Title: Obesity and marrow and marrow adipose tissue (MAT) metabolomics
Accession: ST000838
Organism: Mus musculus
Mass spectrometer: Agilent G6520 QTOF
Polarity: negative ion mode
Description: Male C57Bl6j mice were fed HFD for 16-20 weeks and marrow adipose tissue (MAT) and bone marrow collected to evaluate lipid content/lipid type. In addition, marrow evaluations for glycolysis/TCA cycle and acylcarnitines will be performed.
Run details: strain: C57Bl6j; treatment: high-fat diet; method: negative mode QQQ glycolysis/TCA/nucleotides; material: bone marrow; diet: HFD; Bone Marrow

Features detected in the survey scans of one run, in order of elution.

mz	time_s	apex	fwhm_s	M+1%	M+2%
412.881	1171	1.5e3	20	-	-
554.799	1171	1.3e3	20	-	-
154.933	1172	2.2e3	21	-	-
158.926	1173	2.2e3	34	-	-
434.863	1174	4.1e3	37	-	-
335.880	1175	1.3e3	22	-	-
698.681	1176	1.5e3	7	66	-
581.957	1177	2.2e3	5	-	-
579.986	1178	4.8e3	7	-	-
595.962	1178	4.4e3	6	-	-
346.059	1178	3.8e3	8	-	-
519.995	1178	3.2e3	7	-	-
275.089	1178	2.8e3	8	-	-
715.923	1178	2.4e3	5	-	-
617.945	1178	2.4e3	6	-	-
229.044	1178	2.3e3	8	-	-
501.985	1178	2.2e3	6	-	-
601.969	1178	1.6e3	6	-	-
603.936	1178	1.6e3	6	-	-
763.067	1179	5.3e3	5	29	17
247.056	1179	4.4e3	7	-	-
317.101	1179	2.2e3	7	-	-
679.154	1179	2.0e3	8	34	-
883.026	1179	1.7e3	5	-	-
747.093	1180	5.0e3	6	-	-
384.034	1180	4.9e3	7	-	-
303.085	1180	3.5e3	7	-	-
580.959	1180	3.0e3	7	-	-
420.011	1180	2.6e3	7	-	-
422.013	1180	1.8e3	4	-	-
566.947	1180	1.5e3	9	-	-
852.041	1180	1.3e3	5	-	-
282.086	1180	1.3e3	5	-	-
1073.158	1181	5.6e3	6	42	18
400.008	1181	4.1e3	7	-	-
868.018	1181	2.2e3	7	-	-
1095.141	1181	2.2e3	5	-	-
435.985	1181	2.0e3	7	-	-
602.938	1181	1.5e3	7	-	-
553.075	1181	1.4e3	7	39	-
